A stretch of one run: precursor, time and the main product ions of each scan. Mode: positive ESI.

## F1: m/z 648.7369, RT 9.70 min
171.1032	273
184.9763	293
195.1800	355
202.0995	324
239.0102	303
244.2661	447
251.0537	314
256.9114	273
280.0662	293
300.3304	273
301.8971	293
312.3593	489
320.2412	360
324.2945	298
326.3693	293
338.3677	283
340.3633	309
370.3618	293
477.3567	334
593.0381	273
646.4174	345
646.7143	844
647.1064	298
648.7332	10000

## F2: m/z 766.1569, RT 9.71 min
149.0496	680
164.9125	575
170.0309	527
184.0687	1341
185.0745	690
224.0715	862
225.0443	594
225.0645	651
227.0627	527
243.1064	565
259.0707	517
287.0163	661
300.0716	766
301.0542	2070
302.0626	546
328.3478	584
355.0638	2375
357.0622	2404
358.0691	632
359.0794	881
361.0288	690
362.0359	699
419.9877	565
431.0814	977
433.0094	546
604.4372	546
707.2022	517
766.1608	10000

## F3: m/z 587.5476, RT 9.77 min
149.0191	530
162.9956	540
199.9273	569
207.1027	751
228.0101	626
262.1046	646
268.9760	732
296.3316	1243
297.3427	616
332.2889	597
381.1450	578
383.2325	520
385.2281	588
448.8000	713
558.0015	540
584.5896	876
585.5974	781
587.5464	10000

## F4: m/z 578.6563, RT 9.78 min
95.0815	183
120.0956	331
134.9960	190
174.1802	180
219.0128	199
268.2954	286
270.3179	312
283.1006	193
296.3300	785
298.1393	174
299.7693	209
300.3229	1898
301.3260	290
307.1669	171
310.3526	187
326.3760	508
327.3967	199
338.3810	421
352.3937	322
356.3807	203
359.1974	187
405.2645	171
441.2527	235
559.3515	209
562.6344	238
563.6445	203
575.2361	174
576.4179	299
576.6356	746
578.6555	10000

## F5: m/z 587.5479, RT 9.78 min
241.2791	207
252.1270	193
253.1233	196
284.3371	210
309.9483	200
525.3164	267
558.0319	235
585.5916	354
587.5472	10000

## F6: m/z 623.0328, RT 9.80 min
125.9905	384
186.9641	351
265.9428	437
267.9383	551
274.9318	623
284.3290	361
289.9479	559
290.9307	353
291.9305	439
300.3262	1330
301.3304	476
309.9531	437
331.9513	1846
333.9471	739
351.9601	1471
371.9631	377
373.9585	493
393.9708	3267
413.9768	1384
415.9746	2146
416.9740	402
433.9803	410
455.9851	2756
457.9816	998
475.9928	3080
476.9901	377
477.9915	3849
539.9333	458
540.0043	9041
540.9995	1279
542.0058	345
558.0187	4491
620.7078	9316
623.0319	10000

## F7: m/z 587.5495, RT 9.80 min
142.9387	166
175.1129	140
226.9371	159
230.1417	145
249.9184	126
284.3238	133
316.1920	145
353.2502	128
517.4277	152
548.8730	173
558.0079	185
587.5483	10000

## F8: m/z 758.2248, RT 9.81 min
149.0492	1267
161.0617	624
167.0566	5474
168.0525	769
169.0987	660
184.0760	1755
200.9504	643
221.0863	751
222.0916	579
223.0739	679
224.0641	760
225.0390	2434
227.0409	1294
239.0936	4814
281.0529	1702
285.0157	1177
299.0608	10000
300.0616	3972
301.0634	3203
327.9764	670
344.9780	1086
355.0684	3755
357.0680	941
359.0266	8779
360.0275	2805
361.0263	1511
415.0374	2407
416.0373	1665
417.0420	606
429.0927	1801
430.0816	814
474.9996	634
504.1013	1005
504.1314	851
505.1136	1339
618.5944	724

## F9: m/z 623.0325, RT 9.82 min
204.9762	503
269.9386	604
287.9522	544
289.9428	1073
290.9286	617
291.9395	602
292.9277	401
300.2911	399
300.3267	1718
301.3295	424
309.9568	408
311.9457	515
331.9557	1449
333.9494	794
351.9627	1136
352.9417	464
353.9542	503
354.9343	394
373.9636	519
393.9710	2581
395.9630	446
411.9809	421
413.9787	822
415.9690	1726
416.9605	367
455.9869	1605
457.9812	736
475.9964	2602
477.9907	3069
478.9883	398
540.0079	10000
541.0081	694
558.0173	2865
559.0209	429
620.7074	8357
623.0346	7893

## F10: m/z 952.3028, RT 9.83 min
140.9766	375
167.0513	382
226.9727	445
285.0097	535
285.0376	417
286.0282	605
355.0695	2134
356.0792	591
358.0658	445
359.0554	1084
371.0951	966
373.0942	751
429.0880	459
430.0986	911
431.0834	382
433.0717	3870
434.0770	2510
435.0735	1869
467.1017	2106
468.0986	2023
469.1039	1237
507.0964	1334
508.0913	1487
509.1122	577
541.1218	10000
542.1208	5615
543.1223	3835
544.1248	1647
545.3756	396
587.0391	507
615.1359	1703
616.1423	1654
617.1285	1216
690.1656	403
949.2010	500
950.2353	472

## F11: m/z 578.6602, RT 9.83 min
268.3078	445
269.3042	334
270.3139	296
284.2898	220
284.3326	220
286.9918	213
294.3110	338
296.3290	1159
297.3319	338
298.3423	247
300.3213	2793
301.2933	258
310.3401	425
312.3626	414
324.3196	220
324.3611	1064
326.3810	471
327.3817	543
328.3571	239
338.3798	433
339.3463	274
339.3702	319
352.3458	213
352.3929	718
356.3933	262
405.2344	213
426.4521	205
449.1987	247
495.0117	262
560.5517	220
562.6395	369
575.4161	289
576.6574	1037
578.6572	10000

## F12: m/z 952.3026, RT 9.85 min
211.0160	944
223.0616	641
240.0926	324
285.0114	537
285.0410	562
299.0631	529
303.0204	303
355.0656	1146
356.0749	324
358.9733	303
359.0272	1326
359.0569	919
360.0226	537
360.0571	378
371.0960	504
373.0779	313
429.0887	818
430.0851	429
433.0728	3804
434.0744	861
435.0791	594
467.1023	2280
468.1045	1772
469.0917	432
507.0512	292
507.0937	1016
508.0998	634
541.1203	10000
542.1204	4744
543.1188	4338
544.1118	1110
615.1345	1019
616.1385	915
617.1251	544
691.1545	295
950.2110	450

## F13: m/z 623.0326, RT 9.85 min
204.9695	719
274.9348	381
287.9413	361
289.9447	719
291.9419	508
292.9332	331
300.3286	1294
301.3300	490
311.9415	685
331.9551	913
351.9641	571
353.9518	340
371.9760	442
373.9640	485
393.9677	2327
413.9801	1712
415.9734	1404
455.9878	1784
456.9963	349
457.9850	707
475.9945	2179
477.9893	4305
478.9771	533
519.9947	315
540.0063	8295
541.0062	533
558.0184	2873
559.0238	431
620.7078	10000
623.0309	9547

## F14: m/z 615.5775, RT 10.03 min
149.0463	1259
151.0447	814
167.0582	4062
168.0558	872
169.0515	1769
221.0839	817
225.0459	872
239.0942	6182
240.0951	3953
241.0915	2944
242.0945	900
268.9993	829
270.9831	823
285.0090	3936
286.0090	3230
287.0095	3174
288.0098	1467
299.0630	3835
300.0630	2245
301.0588	5254
302.0596	2211
303.0197	1335
304.0197	853
305.0199	1406
344.9720	792
346.9714	1301
355.0674	4175
356.0688	4292
357.0667	9209
358.0674	3662
359.0704	1759
417.0373	1019
419.9902	1031
420.9907	2239
421.9923	1603
615.5778	10000

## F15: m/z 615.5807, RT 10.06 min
149.0437	939
167.0551	3941
168.0577	1832
169.0509	1373
221.0851	832
223.0825	967
225.0401	967
239.0941	6351
240.0953	5047
241.0916	5010
242.0935	1358
283.0450	681
285.0085	3063
286.0086	3270
287.0060	4323
288.0076	1581
299.0615	5928
300.0605	2517
301.0582	5630
302.0600	2335
303.0222	1255
304.0213	889
305.0179	1589
346.9760	1160
355.0681	4318
356.0687	5996
357.0665	10000
358.0666	5199
359.0637	1776
375.0802	1020
417.0297	1474
418.9980	691
419.9868	769
420.9929	2476
421.9934	1397
615.5754	5345

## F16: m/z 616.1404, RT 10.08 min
167.0555	9308
169.0489	4475
225.0504	2293
239.0914	9479
240.0963	5645
241.0925	7750
242.0914	3384
243.0879	2276
285.0178	4415
286.0084	4693
287.0088	7032
288.0077	2199
299.0604	4007
300.0626	4054
301.0556	8138
302.0616	5880
304.0138	2869
305.0243	2635
328.9536	2168
346.9772	1591
347.9612	1668
355.0628	3649
356.0754	7455
357.0655	10000
358.0349	2121
358.0730	6661
359.0698	4445
373.0720	1777
377.0791	1591
417.0299	2417
418.0269	1466
419.0347	2090
419.9981	1560
421.9975	2261
422.9873	1918
616.1379	7220

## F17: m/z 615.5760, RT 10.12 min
156.9937	516
167.0569	1188
205.0491	473
216.9236	456
219.1059	551
223.0768	594
239.0952	2505
240.0935	886
241.0920	1885
243.9323	456
267.9851	508
284.0365	465
286.0118	456
287.0069	1093
288.0031	1290
299.0659	1188
300.0603	1119
301.0235	508
342.9920	749
344.9738	620
355.0734	706
356.0627	714
357.0371	465
357.0698	1127
358.0715	1058
359.0641	654
420.9602	576
421.9958	499
455.9601	542
477.3887	602
545.4895	611
556.3835	576
613.5526	886
615.5732	10000

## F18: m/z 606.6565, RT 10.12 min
136.0884	779
165.1672	657
167.0589	1116
221.0810	1520
225.0386	957
239.0979	3950
240.0977	1210
250.2694	694
266.9869	1107
267.2664	2607
268.9824	751
281.0477	1594
284.3350	1576
284.9619	929
285.0097	5254
296.3270	4409
299.0601	3640
303.0235	1398
323.3364	1895
328.3573	2749
344.9835	788
352.3950	1989
353.3902	751
355.0719	10000
356.3804	1097
364.9438	713
373.0758	1295
415.0169	929
415.0490	788
418.9971	1444
491.0544	657
566.1057	676
590.6619	2214
604.3983	788
604.6704	1351
606.6561	9502

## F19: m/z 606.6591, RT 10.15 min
97.1015	503
135.0021	503
167.0547	1367
223.0934	510
225.0553	510
239.0982	3179
249.1650	429
256.2985	532
266.9977	880
267.2653	842
268.2588	695
285.0143	1788
296.3304	3208
299.0632	2224
299.2872	458
303.0183	1241
312.3561	495
323.3343	1050
328.3556	2563
340.4006	613
344.9547	717
352.3982	1774
353.3975	554
355.0697	6011
356.0763	776
359.0235	495
373.0821	576
400.9699	665
401.0037	443
415.0394	939
419.0041	828
448.0453	451
489.0495	798
520.5774	569
604.6975	480
606.6594	10000

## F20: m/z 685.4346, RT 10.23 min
685.2635	50
685.4352	10000

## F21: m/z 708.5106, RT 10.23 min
383.1398	259
439.2035	1837
440.2098	710
495.2652	9639
496.2687	2788
497.2686	614
551.3284	10000
552.3312	3806
553.3329	818
554.3339	108
607.3913	8364
608.3956	3457
609.3992	721
663.4519	4976
664.4587	2179
665.4595	387

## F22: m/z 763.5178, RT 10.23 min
98.0819	756
100.1175	767
101.0724	10000
102.0766	1036
102.1283	1366
107.9722	325
184.0690	533
228.0123	305
272.2858	274
468.9903	294
487.3061	355
493.9964	279
496.2780	381
507.2757	274
697.5109	289

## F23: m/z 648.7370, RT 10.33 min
132.9859	457
217.0776	405
237.0785	346
282.3210	346
326.3666	366
328.3498	555
338.3912	424
340.3988	457
370.3648	399
441.4516	366
487.1154	405
579.2811	399
593.6759	366
646.6595	424
646.7241	640
648.7339	10000

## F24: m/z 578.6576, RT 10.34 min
111.0799	175
172.9778	166
204.0590	172
240.2397	157
254.2749	166
261.1530	192
268.2981	314
270.2989	246
270.3212	456
281.3014	323
282.2799	722
296.3051	181
296.3318	571
298.2953	246
299.3136	352
300.3241	2720
301.3230	190
312.3208	157
323.3307	181
324.3647	542
326.3755	435
328.3468	249
341.3926	181
342.3483	195
352.3860	287
434.3053	157
519.2823	163
561.6271	172
562.6640	160
576.4039	299
576.6478	577
578.6567	10000

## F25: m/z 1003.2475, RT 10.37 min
167.0568	535
168.0570	630
223.0630	577
224.0633	1404
225.0461	865
227.0425	669
239.0956	973
285.0052	1304
297.0798	789
299.0646	4846
300.0590	1558
301.0631	1792
303.0193	481
355.0689	9775
356.0703	6392
357.0660	4585
358.0649	608
359.0303	5034
360.0273	2966
361.0252	2812
362.0255	1188
371.1012	3230
372.0996	1923
373.0930	2559
374.0956	1146
375.0754	685
415.0268	573
416.0345	662
429.0883	1808
430.0868	3330
431.0829	1323
445.1238	1354
446.1168	1061
447.1055	569
504.0981	596
1003.2441	10000

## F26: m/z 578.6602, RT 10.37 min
119.0849	337
123.0944	284
158.9685	249
176.0067	214
181.0862	190
183.0786	204
239.2344	200
251.1274	186
268.3063	193
270.3154	323
271.3140	270
272.2967	228
281.2926	702
282.2768	3521
283.3151	221
284.3301	204
296.3295	372
299.3018	1962
300.2664	228
300.3270	2559
305.1210	190
310.3095	200
310.3401	354
324.3627	955
326.3667	190
328.3627	190
338.3689	340
352.3996	439
379.0298	284
431.3332	211
464.5302	211
537.5367	312
562.6279	484
576.6053	225
576.6458	1105
578.6583	10000

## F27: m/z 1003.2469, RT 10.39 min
167.0541	985
223.0655	1604
224.0626	709
225.0435	933
225.0623	843
239.0979	592
297.0781	714
299.0647	2465
300.0597	1975
301.0605	1365
303.0266	510
355.0695	7358
356.0697	4722
357.0674	4214
358.0663	1005
359.0288	3071
360.0295	1913
361.0275	1035
362.0291	619
371.1019	3760
372.1023	1923
373.0930	1520
374.0740	667
374.0976	756
375.0837	985
415.0361	450
416.0340	443
429.0899	2064
430.0863	1333
431.0881	1895
445.1245	1017
446.1181	1064
447.1246	557
504.1122	453
505.1065	557
1003.2459	10000

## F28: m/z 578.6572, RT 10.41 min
95.0877	258
128.0580	295
135.0045	218
176.0686	199
242.2883	240
268.2859	395
270.3146	867
271.3261	229
281.2995	1073
282.2798	3149
284.3294	332
286.9932	229
296.3258	959
297.3349	254
298.3125	321
299.3036	859
300.3233	3027
301.3349	225
324.3611	472
326.3389	317
326.3832	288
328.3564	324
329.2230	195
338.3903	203
352.3605	221
352.3947	240
354.3866	221
356.3942	583
398.9867	221
407.9308	195
492.5507	210
519.5204	240
562.6257	516
576.6529	844
578.6601	10000

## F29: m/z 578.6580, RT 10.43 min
97.1016	446
114.0954	219
202.9834	158
203.9943	180
207.0840	180
212.1961	174
268.3020	435
270.3099	529
281.2985	595
281.8814	150
282.2794	1686
284.3304	556
285.3275	197
295.3006	219
296.3340	490
297.3337	194
299.3060	734
300.3232	1670
301.3329	418
310.3474	147
323.3344	216
324.3655	451
326.3781	205
338.3715	277
339.3754	222
350.0021	180
352.3936	435
356.3900	252
408.1690	213
412.4679	191
413.0154	152
536.5941	210
562.6183	432
576.6379	947
578.6576	10000

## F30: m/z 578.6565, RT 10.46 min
107.9702	217
135.0036	250
172.0342	261
177.1597	304
212.2259	225
216.2374	261
236.0134	203
236.9846	297
254.2504	217
268.2967	663
270.3143	402
271.2994	203
281.2932	652
282.2806	1094
282.3080	533
288.1578	283
296.2934	297
296.3311	1026
297.3222	207
299.3066	562
300.3241	3096
318.9316	268
323.3208	243
324.3607	913
325.3562	207
326.3727	319
327.3779	254
328.3524	199
329.3524	210
338.3809	497
352.3951	381
357.4079	203
510.9411	217
576.4215	424
576.6297	508
578.6591	10000

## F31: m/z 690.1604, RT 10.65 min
149.0440	1207
167.0543	5093
168.0557	1636
169.0563	1097
225.0421	6406
226.0472	3501
227.0368	2047
239.0933	3491
240.0966	1992
241.0888	3518
242.0892	2532
243.0849	1198
285.0102	2222
286.0122	2788
299.0565	1454
300.0622	1646
301.0709	2047
302.0642	1399
341.0191	1646
342.0140	1381
344.9933	1326
356.0738	2495
357.0638	4517
358.0699	3081
359.0277	3401
360.0255	2871
361.0256	10000
362.0244	4487
363.0248	1902
430.0925	1444
431.0861	1992
432.0824	3401
433.0905	1344
686.4450	1947
687.4531	1298
690.1573	8154

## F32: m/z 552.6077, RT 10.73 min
99.0672	362
161.0534	465
189.0151	420
221.1050	362
232.9785	446
240.2814	439
244.2546	478
268.3043	504
270.3168	452
272.2905	781
282.3100	1879
284.3392	362
296.3307	9761
297.3331	2485
299.3564	549
300.3211	1763
301.3278	704
310.9765	349
314.9834	439
316.9848	400
327.3809	394
329.9028	381
338.3767	820
356.3912	3821
357.3916	1594
358.3870	458
396.1403	374
534.5938	781
535.6024	510
549.6220	452
550.6284	10000
552.6130	9165

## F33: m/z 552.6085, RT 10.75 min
144.1439	381
160.9951	337
181.9492	327
198.2148	342
233.0752	273
251.1310	307
255.2913	292
272.2952	852
282.3084	897
283.3118	416
296.2849	520
296.3305	8682
297.3315	1858
300.3281	1987
301.3306	530
312.3495	292
326.3914	263
334.9666	322
339.3799	362
340.3846	416
356.3902	4211
357.3878	807
383.2923	273
534.5595	342
534.6050	798
535.6053	590
550.6267	9780
552.6031	10000

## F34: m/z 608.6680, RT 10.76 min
203.9939	476
225.0319	544
239.1102	552
267.2715	2939
270.3217	493
282.2759	867
282.3169	1147
283.3201	722
285.0119	552
285.3379	561
296.3300	3618
299.0611	977
299.3082	688
300.3130	535
302.1439	467
310.2860	535
310.3416	705
323.2198	501
324.3608	705
328.3587	833
329.3501	501
338.3805	1011
340.3914	1377
352.3903	2703
353.3959	561
355.0591	493
356.3839	1843
377.3910	637
419.9926	552
589.6572	561
590.6568	782
591.6681	748
606.4392	544
606.5378	501
606.6740	5845
608.6656	10000

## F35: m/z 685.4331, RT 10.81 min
209.0196	525
221.0822	640
229.0791	544
239.0962	1022
240.1083	621
283.1410	640
296.3329	735
321.1636	554
323.9866	668
355.0746	583
359.0332	1079
429.0894	1261
475.9918	745
621.1472	544
685.4325	10000

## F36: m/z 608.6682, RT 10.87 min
123.1178	626
126.1324	515
132.9913	607
137.1371	570
165.1171	524
180.9895	543
207.0655	533
267.0970	561
267.2683	1324
267.9391	616
268.9930	561
282.3082	727
283.3186	524
284.2903	1104
284.3321	920
285.0096	1003
285.3334	543
287.0942	589
294.3188	1233
296.3322	3018
297.3443	1113
299.3088	616
300.3186	543
323.3283	1941
324.3241	524
328.3606	2520
329.3605	635
333.0021	543
340.3897	709
352.3922	4417
356.3866	856
357.4081	515
370.4039	598
590.6569	837
606.6567	9717
608.6661	10000

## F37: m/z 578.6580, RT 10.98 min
149.0606	245
172.0356	248
233.0424	203
233.0814	185
240.9684	227
254.2792	353
268.3080	252
270.3168	297
271.3133	196
272.2973	199
275.9470	199
276.0862	224
282.2792	343
282.3045	679
284.3279	448
295.2972	315
296.3301	609
298.3081	427
300.3228	4595
301.3238	553
324.3628	1088
325.3599	231
326.3793	668
327.3744	759
338.3732	472
352.3915	1133
371.1602	346
384.4173	213
427.2047	196
427.4631	315
450.5289	206
562.6107	318
563.6265	427
575.4102	357
576.6490	818
578.6546	10000

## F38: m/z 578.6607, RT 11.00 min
111.1171	209
148.0240	241
155.1777	194
183.2159	191
225.0344	255
238.0905	331
254.2818	227
268.2998	856
270.3171	468
278.9791	241
281.2944	216
282.3145	1205
296.3350	417
297.3407	227
298.3383	338
299.3111	331
300.3276	6143
300.9715	230
301.3295	1057
308.1939	223
324.3626	619
325.3622	651
326.3744	719
328.3608	223
352.3859	298
353.3871	216
356.3908	241
377.3016	201
425.0305	194
426.4795	248
454.4519	241
561.6014	201
562.6390	223
576.4139	316
576.6428	1046
578.6606	10000

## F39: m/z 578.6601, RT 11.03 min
111.1131	176
140.9752	208
225.0392	517
227.0485	238
254.2431	197
268.3060	285
269.3135	341
270.3099	376
271.3094	276
282.3164	972
283.3292	179
284.3340	367
288.1363	214
296.3326	1048
298.3410	220
300.3279	3816
301.3281	693
302.3100	200
323.3358	185
324.1898	188
324.3405	206
324.3708	452
325.3821	241
326.3741	626
329.3560	235
338.3839	258
341.0240	176
343.3745	208
352.3946	616
356.3896	341
385.4315	206
451.2909	200
562.6264	508
576.5906	194
576.6447	866
578.6603	10000

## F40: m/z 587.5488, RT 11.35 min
150.1055	277
153.0488	379
166.1543	211
168.1054	211
175.1460	258
197.1114	258
227.9476	359
281.1080	207
365.1925	281
395.2386	223
587.5470	10000

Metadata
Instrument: maXis
Method: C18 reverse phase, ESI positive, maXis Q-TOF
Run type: blank
Dataset: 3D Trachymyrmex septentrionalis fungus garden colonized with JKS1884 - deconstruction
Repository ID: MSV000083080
